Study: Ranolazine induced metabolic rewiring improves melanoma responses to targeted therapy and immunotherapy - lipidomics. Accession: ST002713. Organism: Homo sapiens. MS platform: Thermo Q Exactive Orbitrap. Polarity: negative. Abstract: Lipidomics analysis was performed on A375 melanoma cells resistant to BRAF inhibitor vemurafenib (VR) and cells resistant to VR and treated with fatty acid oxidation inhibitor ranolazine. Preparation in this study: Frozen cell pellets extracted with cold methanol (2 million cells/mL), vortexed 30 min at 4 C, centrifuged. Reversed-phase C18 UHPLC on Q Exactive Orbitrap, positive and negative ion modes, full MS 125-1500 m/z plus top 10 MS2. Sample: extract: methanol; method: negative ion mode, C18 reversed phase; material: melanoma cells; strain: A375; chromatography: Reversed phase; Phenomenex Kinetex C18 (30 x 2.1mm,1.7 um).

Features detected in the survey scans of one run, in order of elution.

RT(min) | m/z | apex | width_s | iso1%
0.19 | 134.8935 | 1.6e7 | 3 | -
0.19 | 174.0399 | 8.5e6 | 3 | -
0.19 | 136.8906 | 6.3e6 | 3 | -
0.19 | 191.0190 | 6.2e6 | 3 | -
0.19 | 133.0130 | 5.0e6 | 3 | -
0.19 | 606.0746 | 4.2e6 | 2 | -
0.19 | 320.0624 | 2.4e6 | 3 | -
0.19 | 565.0478 | 2.1e6 | 2 | -
0.19 | 216.9280 | 1.8e6 | 3 | -
0.19 | 338.9887 | 1.7e6 | 2 | -
0.19 | 184.9849 | 9.9e5 | 2 | -
0.19 | 198.9172 | 8.4e5 | 4 | -
0.19 | 242.0798 | 7.4e5 | 8 | -
0.19 | 613.1402 | 6.8e5 | 2 | -
0.19 | 196.8942 | 5.5e5 | 2 | -
0.19 | 346.0559 | 2.6e5 | 2 | -
0.21 | 306.0766 | 2.2e7 | 4 | 11
0.21 | 146.0448 | 7.6e6 | 4 | -
0.21 | 218.1030 | 5.5e6 | 4 | -
0.21 | 154.9272 | 4.9e6 | 5 | -
0.21 | 328.0586 | 4.3e6 | 4 | 9
0.21 | 212.8864 | 2.7e6 | 4 | -
0.21 | 330.8015 | 2.1e6 | 4 | -
0.21 | 386.0175 | 1.6e6 | 4 | -
0.21 | 214.8835 | 1.6e6 | 4 | -
0.21 | 328.8043 | 1.5e6 | 4 | -
0.21 | 156.9243 | 1.5e6 | 6 | -
0.21 | 225.9861 | 1.4e6 | 5 | -
0.21 | 308.0987 | 1.2e6 | 3 | -
0.21 | 414.7836 | 1.2e6 | 4 | -
0.21 | 272.8427 | 9.9e5 | 4 | -
0.21 | 272.0889 | 8.6e5 | 3 | -
0.21 | 332.8461 | 8.4e5 | 6 | -
0.21 | 128.0341 | 8.4e5 | 3 | -
0.21 | 274.8874 | 8.3e5 | 8 | -
0.21 | 356.8250 | 6.3e5 | 7 | -
0.21 | 334.8431 | 6.0e5 | 5 | -
0.21 | 342.0441 | 4.9e5 | 3 | -
0.21 | 214.0482 | 4.2e5 | 8 | -
0.21 | 276.8843 | 2.5e5 | 8 | -
0.23 | 268.8011 | 2.1e7 | 4 | -
0.23 | 270.7981 | 1.4e7 | 4 | -
0.23 | 266.8040 | 1.3e7 | 4 | -
0.23 | 292.8456 | 6.3e6 | 5 | -
0.23 | 234.8686 | 5.3e6 | 6 | -
0.23 | 352.7833 | 5.1e6 | 5 | -
0.23 | 292.8278 | 4.9e6 | 5 | -
0.23 | 290.8486 | 4.9e6 | 5 | -
0.23 | 210.8418 | 4.7e6 | 5 | -
0.23 | 294.8246 | 4.7e6 | 5 | -
0.23 | 350.7863 | 4.0e6 | 5 | -
0.23 | 236.8657 | 3.7e6 | 6 | -
0.23 | 150.8855 | 3.6e6 | 5 | -
0.23 | 152.8826 | 3.6e6 | 5 | -
0.23 | 215.0324 | 3.6e6 | 5 | -
0.23 | 208.8448 | 3.2e6 | 5 | -
0.23 | 294.8424 | 3.0e6 | 5 | -
0.23 | 232.8895 | 2.4e6 | 6 | -
0.23 | 234.8865 | 2.4e6 | 6 | -
0.23 | 374.8487 | 1.9e6 | 5 | -
0.23 | 514.8102 | 1.9e6 | 6 | -
0.23 | 490.7658 | 1.9e6 | 4 | -
0.23 | 372.8516 | 1.6e6 | 5 | -
0.23 | 296.8216 | 1.6e6 | 5 | -
0.23 | 376.8277 | 1.5e6 | 5 | -
0.23 | 492.7630 | 1.5e6 | 4 | -
0.23 | 466.7213 | 1.4e6 | 4 | -
0.23 | 454.8549 | 1.3e6 | 6 | -
0.23 | 217.0295 | 1.2e6 | 5 | -
0.23 | 350.8034 | 1.2e6 | 4 | -
0.23 | 412.7865 | 1.2e6 | 5 | -
0.23 | 432.8067 | 1.1e6 | 4 | -
0.23 | 548.7245 | 1.0e6 | 4 | -
0.23 | 512.8131 | 1.0e6 | 6 | -
0.23 | 630.7280 | 1.0e6 | 4 | -
0.23 | 434.7864 | 9.8e5 | 6 | -
0.23 | 168.0269 | 9.6e5 | 6 | -
0.23 | 574.7668 | 9.6e5 | 4 | -
0.23 | 376.8457 | 9.6e5 | 6 | -
0.23 | 348.8072 | 9.4e5 | 4 | -
0.23 | 488.7690 | 8.8e5 | 4 | -
0.23 | 434.8041 | 7.8e5 | 4 | -
0.23 | 236.8836 | 7.7e5 | 6 | -
0.23 | 354.8279 | 7.6e5 | 5 | -
0.23 | 432.7897 | 7.4e5 | 6 | -
0.23 | 352.8002 | 6.9e5 | 4 | -
0.23 | 296.8394 | 6.7e5 | 5 | -
0.23 | 430.8102 | 6.5e5 | 5 | -
0.23 | 238.8628 | 6.1e5 | 4 | -
0.23 | 392.8017 | 6.1e5 | 5 | -
0.23 | 278.8586 | 5.8e5 | 7 | -
0.23 | 390.8047 | 5.6e5 | 6 | -
0.23 | 145.0608 | 4.7e5 | 6 | -
0.23 | 378.8251 | 4.4e5 | 6 | -
0.23 | 490.6825 | 4.3e5 | 5 | -
0.23 | 434.7685 | 4.0e5 | 6 | -
0.23 | 368.7574 | 3.3e5 | 5 | -
0.23 | 296.8692 | 3.1e5 | 7 | -
0.25 | 338.9374 | 7.0e6 | 7 | 5
0.25 | 258.9134 | 5.9e6 | 7 | -
0.25 | 316.8900 | 5.0e6 | 6 | -
0.25 | 314.8931 | 4.8e6 | 6 | -
0.25 | 340.9167 | 4.3e6 | 8 | -
0.25 | 420.9407 | 4.3e6 | 8 | 9
0.25 | 256.9343 | 3.9e6 | 7 | -
0.25 | 258.9313 | 2.4e6 | 7 | -
0.25 | 398.8931 | 2.3e6 | 6 | -
0.25 | 396.8960 | 2.3e6 | 7 | -
0.25 | 560.9023 | 2.1e6 | 7 | -
0.25 | 316.8721 | 2.1e6 | 7 | -
0.25 | 260.9104 | 1.9e6 | 7 | -
0.25 | 398.8751 | 1.8e6 | 7 | -
0.25 | 480.8964 | 1.8e6 | 7 | -
0.25 | 179.0554 | 1.7e6 | 7 | -
0.25 | 478.8992 | 1.7e6 | 7 | -
0.25 | 318.8869 | 1.7e6 | 6 | -
0.25 | 480.8784 | 1.7e6 | 6 | -
0.25 | 374.8308 | 1.6e6 | 6 | -
0.25 | 342.9135 | 1.5e6 | 8 | -
0.25 | 456.8519 | 1.5e6 | 6 | -
0.25 | 318.8691 | 1.4e6 | 7 | -
0.25 | 538.8553 | 1.4e6 | 6 | -
0.25 | 400.8722 | 1.4e6 | 7 | -
0.25 | 620.8593 | 1.3e6 | 6 | -
0.25 | 146.9820 | 1.2e6 | 6 | -
0.25 | 174.9302 | 1.1e6 | 7 | -
0.25 | 678.8174 | 1.1e6 | 5 | -
0.25 | 456.8341 | 1.0e6 | 6 | -
0.25 | 482.8754 | 1.0e6 | 7 | -
0.25 | 562.8808 | 9.0e5 | 6 | -
0.25 | 458.8311 | 8.9e5 | 5 | -
0.25 | 342.8962 | 8.5e5 | 6 | -
0.25 | 260.8925 | 7.8e5 | 6 | -
0.25 | 400.8902 | 7.6e5 | 7 | -
0.25 | 342.9309 | 7.4e5 | 6 | -
0.25 | 680.8144 | 6.8e5 | 5 | -
0.25 | 188.0453 | 6.7e5 | 6 | -
0.25 | 376.8101 | 6.2e5 | 5 | -
0.25 | 176.9094 | 6.2e5 | 7 | -
0.25 | 540.8339 | 6.1e5 | 6 | -
0.25 | 318.8513 | 6.0e5 | 7 | -
0.25 | 676.8195 | 5.9e5 | 6 | -
0.25 | 482.8936 | 5.9e5 | 6 | -
0.25 | 564.8970 | 5.7e5 | 6 | -
0.25 | 538.7718 | 5.7e5 | 6 | -
0.25 | 350.0405 | 5.2e5 | 8 | -
0.25 | 180.0658 | 5.1e5 | 8 | -
0.25 | 736.7757 | 4.8e5 | 5 | -
0.25 | 536.7743 | 4.6e5 | 6 | -
0.25 | 176.0088 | 4.0e5 | 6 | -
0.25 | 168.0422 | 3.8e5 | 12 | -
0.25 | 436.7658 | 3.7e5 | 6 | -
0.25 | 516.7247 | 3.1e5 | 5 | -
0.25 | 378.8072 | 2.8e5 | 6 | -
0.27 | 362.9820 | 1.1e7 | 8 | 8
0.27 | 282.9579 | 9.3e6 | 8 | -
0.27 | 280.9788 | 8.0e6 | 8 | -
0.27 | 444.9851 | 7.2e6 | 7 | 10
0.27 | 364.9610 | 5.7e6 | 7 | -
0.27 | 526.9881 | 4.8e6 | 7 | -
0.27 | 178.9719 | 4.7e6 | 8 | -
0.27 | 198.9750 | 3.3e6 | 8 | -
0.27 | 502.9439 | 3.3e6 | 8 | -
0.27 | 446.9642 | 3.3e6 | 7 | -
0.27 | 422.9198 | 3.2e6 | 8 | -
0.27 | 171.0267 | 2.9e6 | 5 | -
0.27 | 584.9470 | 2.7e6 | 7 | 12
0.27 | 608.9917 | 2.7e6 | 7 | 19
0.27 | 282.9756 | 2.4e6 | 8 | -
0.27 | 504.9412 | 2.0e6 | 10 | -
0.27 | 562.8997 | 1.8e6 | 6 | -
0.27 | 504.9228 | 1.8e6 | 7 | 11
0.27 | 200.9540 | 1.6e6 | 8 | -
0.27 | 642.9057 | 1.4e6 | 6 | -
0.27 | 644.9043 | 1.4e6 | 6 | -
0.27 | 528.9858 | 1.3e6 | 7 | -
0.27 | 260.9759 | 1.2e6 | 7 | -
0.27 | 702.8619 | 1.2e6 | 6 | -
0.27 | 200.9720 | 1.0e6 | 8 | -
0.27 | 748.9531 | 1.0e6 | 6 | -
0.27 | 618.8610 | 9.6e5 | 6 | -
0.27 | 424.9169 | 8.9e5 | 7 | -
0.27 | 130.0862 | 8.7e5 | 7 | -
0.27 | 700.8647 | 8.0e5 | 6 | -
0.27 | 562.8162 | 7.3e5 | 7 | -
0.27 | 460.9592 | 7.2e5 | 7 | -
0.27 | 181.0711 | 6.6e5 | 7 | -
0.27 | 239.0772 | 6.6e5 | 7 | -
0.27 | 164.0708 | 6.3e5 | 7 | -
0.27 | 760.8205 | 6.0e5 | 6 | -
0.27 | 560.8190 | 5.8e5 | 7 | -
0.27 | 250.0309 | 5.3e5 | 8 | -
0.27 | 806.9120 | 5.2e5 | 5 | -
0.27 | 538.8367 | 5.2e5 | 6 | -
0.27 | 808.9095 | 5.2e5 | 5 | -
0.27 | 622.8567 | 5.1e5 | 6 | -
0.27 | 576.8762 | 4.7e5 | 5 | -
0.27 | 380.9358 | 4.5e5 | 7 | -
0.27 | 170.0428 | 4.3e5 | 7 | -
0.27 | 554.8287 | 4.2e5 | 8 | -
